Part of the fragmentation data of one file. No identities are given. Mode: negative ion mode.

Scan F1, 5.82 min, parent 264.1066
82.0298 = 0.04
90.0348 = 0.10
116.0503 = 0.02
117.0456 = 0.03
118.0298 = 0.56
126.0196 = 0.02
132.0453 = 0.02
134.0248 = 0.12
142.0296 = 0.02
160.0404 = 0.26
187.0513 = 0.11
248.9731 = 1.00
249.0515 = 0.05
249.0845 = 0.06
249.0962 = 0.03
249.1858 = 0.02

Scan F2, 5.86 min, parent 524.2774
126.9049 = 0.37
191.0560 = 1.00
370.8684 = 0.03

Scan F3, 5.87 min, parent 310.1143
129.0557 = 0.30
130.0590 = 0.29
169.0480 = 0.04
170.0515 = 0.04
282.1037 = 0.03
282.2520 = 1.00

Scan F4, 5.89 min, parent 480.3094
79.9572 = 0.07
99.0336 = 0.05
112.0153 = 0.22
150.0560 = 0.08
152.0565 = 1.00
169.9411 = 0.04
188.0478 = 0.50
197.0496 = 0.92
395.3893 = 0.06

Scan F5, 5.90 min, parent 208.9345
103.9201 = 1.00
136.0529 = 0.04
149.9131 = 0.42
167.9235 = 0.03
181.0016 = 0.07
195.0661 = 0.12
195.9060 = 0.03
196.0249 = 0.07

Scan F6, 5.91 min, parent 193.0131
80.9168 = 0.40
103.0400 = 1.00
184.8229 = 0.40

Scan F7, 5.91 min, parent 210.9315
83.0501 = 0.04
111.0449 = 0.10
113.0243 = 0.06
135.0815 = 0.32
152.0565 = 0.03
153.0920 = 0.86
178.8926 = 0.06
179.0712 = 0.10
182.0051 = 0.03
196.9031 = 0.38
197.0818 = 1.00

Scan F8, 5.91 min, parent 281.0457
134.0611 = 0.07
178.0509 = 1.00

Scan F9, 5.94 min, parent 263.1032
124.0073 = 1.00
169.0142 = 0.05
248.9730 = 0.14

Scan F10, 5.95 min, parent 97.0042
79.9573 = 1.00

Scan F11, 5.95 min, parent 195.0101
79.9573 = 0.31
80.9651 = 0.08
107.0502 = 1.00
108.0454 = 0.04
129.0557 = 0.05
141.1285 = 0.16
143.0502 = 0.03
187.0070 = 0.95
187.0399 = 0.18
187.1339 = 0.19
188.0022 = 0.02

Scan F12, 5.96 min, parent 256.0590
157.0618 = 1.00
179.0562 = 0.02
238.9626 = 0.02
239.0651 = 0.04

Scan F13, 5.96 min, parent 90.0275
87.0087 = 1.00

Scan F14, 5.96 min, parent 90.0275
87.0086 = 1.00

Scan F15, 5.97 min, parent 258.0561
87.0460 = 0.08
95.0367 = 0.08
100.0550 = 0.08
102.1242 = 0.08
122.0081 = 0.08
145.0986 = 0.10
149.1619 = 0.09
149.1679 = 0.08
208.1378 = 0.08
224.9460 = 0.07
239.7515 = 0.07
240.8703 = 0.16
241.0253 = 0.93
241.0718 = 0.41
241.2172 = 1.00

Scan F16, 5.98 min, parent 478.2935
181.0507 = 0.02
219.1025 = 0.09
253.1082 = 0.02
261.1130 = 0.19
263.0923 = 0.04
281.1029 = 0.02
331.1550 = 0.05
349.1655 = 0.11
375.1445 = 0.02
393.1556 = 1.00

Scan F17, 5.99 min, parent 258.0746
159.1139 = 1.00
241.2173 = 0.05

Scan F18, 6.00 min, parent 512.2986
351.0125 = 1.00
414.8225 = 0.03
433.0155 = 0.03

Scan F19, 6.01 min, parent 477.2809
391.2853 = 1.00

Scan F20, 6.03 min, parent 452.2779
247.0804 = 1.00
261.0959 = 0.27
283.2642 = 0.11
379.2139 = 0.04
379.2487 = 0.02
379.2857 = 0.08

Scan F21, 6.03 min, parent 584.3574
87.0087 = 0.38
96.9600 = 1.00
194.9399 = 0.03
261.0958 = 0.06
316.8812 = 0.06
469.2263 = 0.93

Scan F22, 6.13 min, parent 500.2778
88.0403 = 0.27
130.0621 = 1.00
156.9908 = 0.06
228.0391 = 0.14

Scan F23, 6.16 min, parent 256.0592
77.0285 = 0.02
108.0424 = 1.00
239.0740 = 0.11

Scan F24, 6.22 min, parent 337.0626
114.0346 = 0.71
146.0391 = 0.69
165.1075 = 0.75
228.7742 = 1.00
290.8848 = 0.70

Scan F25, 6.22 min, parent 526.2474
116.9724 = 1.00
141.0169 = 0.13
198.9754 = 0.07
280.9784 = 0.03

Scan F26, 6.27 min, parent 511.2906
79.9574 = 0.20
80.9650 = 0.08
93.9841 = 0.03
96.9600 = 0.07
97.0659 = 0.08
133.1020 = 0.04
164.9726 = 0.03
169.8521 = 0.03
180.1158 = 0.07
299.2386 = 0.05
314.8737 = 0.05
369.3158 = 0.31
379.4427 = 0.03
387.2869 = 0.04
387.3269 = 0.52
395.2955 = 0.05
412.8250 = 0.48
413.3063 = 0.65
413.7165 = 0.04
413.8247 = 0.19
431.2108 = 0.96
431.2759 = 0.03
431.2865 = 0.04
431.3174 = 1.00
450.1817 = 0.04

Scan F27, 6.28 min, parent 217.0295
79.9573 = 0.04
124.0074 = 1.00
149.0457 = 0.03

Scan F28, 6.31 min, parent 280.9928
111.0087 = 0.03
138.8732 = 0.02
141.9906 = 0.02
157.0142 = 0.46
179.0714 = 0.04
187.0247 = 0.34
199.1334 = 0.03
214.9140 = 0.13
215.1188 = 0.03
220.8452 = 0.12
222.8420 = 0.23
240.9104 = 0.12
258.9209 = 0.27
276.9316 = 1.00

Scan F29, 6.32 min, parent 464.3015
96.9600 = 0.83
383.1536 = 1.00

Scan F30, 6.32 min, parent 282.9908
79.9573 = 0.06
135.0451 = 0.03
137.0607 = 0.16
181.0506 = 1.00
261.0071 = 0.23

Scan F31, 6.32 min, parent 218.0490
89.0319 = 0.02
108.0452 = 0.02
122.0608 = 0.03
136.0765 = 0.03
146.0608 = 0.10
152.0712 = 0.02
164.0177 = 0.16
164.0713 = 0.14
180.0665 = 0.17
208.0073 = 0.15
208.0375 = 0.02
208.0614 = 1.00

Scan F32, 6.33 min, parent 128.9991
126.9049 = 1.00

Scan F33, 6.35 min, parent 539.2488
126.0196 = 0.03
171.1138 = 0.31
197.0927 = 0.03
215.0674 = 0.05
215.1037 = 0.09
241.0827 = 0.02
285.0723 = 0.03
412.8248 = 1.00
413.8242 = 0.08

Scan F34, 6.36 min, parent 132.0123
87.0199 = 0.08
130.0872 = 1.00

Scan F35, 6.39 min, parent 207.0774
75.0086 = 0.04
78.9590 = 0.25
96.9695 = 1.00
129.0191 = 0.03
158.9254 = 0.05
176.8952 = 0.08
176.9290 = 0.03
176.9360 = 0.05
194.9057 = 0.21
195.0510 = 0.03

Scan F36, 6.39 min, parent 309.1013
129.0557 = 0.48
169.0482 = 0.06
281.1008 = 0.02
281.2486 = 1.00

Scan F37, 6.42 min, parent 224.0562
92.9278 = 0.22
94.9250 = 0.37
152.0893 = 0.05
152.8839 = 0.05
153.0556 = 0.07
154.9470 = 0.25
160.7972 = 0.04
167.0606 = 0.04
172.9578 = 1.00
174.9540 = 0.18
174.9614 = 0.06
210.9312 = 0.45
211.0614 = 0.05
211.0976 = 0.08

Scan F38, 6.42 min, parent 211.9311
88.0403 = 1.00
199.0699 = 0.11

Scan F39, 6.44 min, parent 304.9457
103.0400 = 1.00
172.9578 = 0.07
276.8774 = 0.02

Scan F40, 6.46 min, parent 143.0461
79.9574 = 0.48
80.0854 = 0.04
80.9652 = 0.04
91.0086 = 0.04
93.0345 = 0.91
93.0458 = 1.00
94.0297 = 0.08
94.9805 = 0.08
108.0217 = 0.05
128.0632 = 0.04
136.8629 = 0.31
136.8920 = 0.04
136.9914 = 0.65
137.0243 = 0.22
137.0357 = 0.39
137.9668 = 0.05
138.0197 = 0.29
